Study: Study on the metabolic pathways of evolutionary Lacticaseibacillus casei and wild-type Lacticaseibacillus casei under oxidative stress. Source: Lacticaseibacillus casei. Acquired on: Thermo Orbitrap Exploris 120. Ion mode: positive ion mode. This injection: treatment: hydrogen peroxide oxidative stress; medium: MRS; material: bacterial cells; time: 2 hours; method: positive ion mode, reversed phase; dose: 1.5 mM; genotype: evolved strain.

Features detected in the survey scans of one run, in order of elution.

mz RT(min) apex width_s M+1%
418.201 2.96 3.9e6 3 45
531.938 2.96 3.5e6 2 89
599.795 2.96 3.3e6 3 72
430.230 2.96 1.5e7 3 21
487.253 2.96 2.4e6 4 -
320.182 2.96 2.4e6 2 -
300.202 2.96 2.3e6 9 -
585.783 2.97 1.5e7 2 67
339.664 2.97 7.3e6 2 32
511.773 2.97 5.3e6 2 44
360.213 2.97 4.8e6 2 -
250.137 2.97 4.7e6 3 26
371.229 2.97 3.6e6 2 -
368.175 2.97 2.9e6 2 -
456.232 2.97 2.7e6 4 -
611.287 2.97 2.6e6 3 -
266.148 2.97 2.3e6 2 -
572.267 2.97 2.3e6 5 -
387.272 2.97 2.0e6 2 -
625.812 2.97 2.0e6 4 -
566.295 2.97 1.9e6 2 -
744.690 2.97 1.2e7 2 118
399.235 2.97 3.5e6 2 -
281.156 2.97 2.4e6 3 42
298.680 2.97 2.4e6 2 -
654.813 2.97 2.4e6 2 108
530.598 2.97 2.3e6 3 73
461.717 2.97 9.7e6 3 51
634.321 2.97 7.9e6 2 81
710.348 2.97 5.3e6 3 27
558.290 2.97 3.8e6 2 -
511.749 2.97 3.8e6 2 49
600.604 2.97 3.6e6 2 84
308.171 2.97 3.1e6 2 47
440.251 2.97 2.8e6 2 -
299.700 2.97 2.5e6 2 -
432.209 2.97 2.4e6 3 -
630.272 2.97 2.1e6 4 -
387.169 2.97 2.1e6 2 51
421.207 2.97 2.0e6 2 -
485.359 2.98 6.4e6 2 33
712.363 2.98 6.1e6 2 31
756.354 2.98 4.8e6 2 40
219.129 2.98 4.2e6 2 -
610.785 2.98 3.6e6 3 -
641.806 2.98 3.1e6 4 63
596.306 2.98 3.0e6 2 39
922.428 2.98 2.8e6 3 54
438.245 2.98 2.3e6 2 -
684.306 2.98 2.3e6 2 61
833.372 2.98 1.9e6 3 93
728.837 2.98 7.7e6 2 81
338.145 2.98 7.3e6 2 27
611.626 2.98 6.2e6 2 97
440.236 2.98 5.3e6 3 63
249.673 2.98 3.5e6 2 -
267.481 2.98 3.1e6 3 56
784.854 2.98 2.2e6 2 58
549.246 2.99 1.2e7 2 97
357.213 2.99 4.8e6 2 -
378.533 2.99 4.1e6 3 62
823.364 2.99 3.6e6 2 75
798.860 2.99 3.4e6 3 92
564.278 2.99 2.8e6 3 53
497.733 2.99 2.6e6 2 -
481.246 2.99 2.5e6 3 66
563.773 2.99 2.1e6 2 -
389.203 2.99 2.0e6 11 -
285.135 2.99 1.3e7 2 17
302.207 2.99 3.7e6 3 -
456.281 2.99 3.6e6 3 -
800.380 2.99 3.2e6 3 48
324.163 2.99 3.0e6 2 -
661.825 2.99 2.8e6 2 65
690.334 2.99 2.4e6 2 -
906.432 2.99 2.4e6 3 46
469.714 3.00 1.4e7 2 48
950.944 3.00 1.3e7 3 91
304.177 3.00 1.3e7 2 15
736.364 3.00 9.5e6 2 35
363.711 3.00 9.5e6 2 32
453.719 3.00 9.0e6 2 42
302.144 3.00 8.6e6 2 28
368.685 3.00 7.9e6 2 33
242.186 3.00 6.1e6 2 -
390.693 3.00 5.7e6 3 41
332.218 3.00 5.6e6 2 -
304.150 3.00 5.4e6 2 -
538.286 3.00 3.3e6 2 45
484.744 3.00 3.3e6 3 48
811.396 3.00 3.2e6 2 36
649.820 3.00 3.1e6 3 65
414.203 3.00 2.6e6 3 44
650.978 3.00 2.5e6 2 103
603.281 3.00 1.2e7 3 30
634.295 3.00 1.0e7 2 95
433.548 3.00 5.4e6 2 71
233.144 3.00 3.8e6 3 33
277.118 3.00 3.3e6 2 -
938.422 3.00 3.3e6 2 44
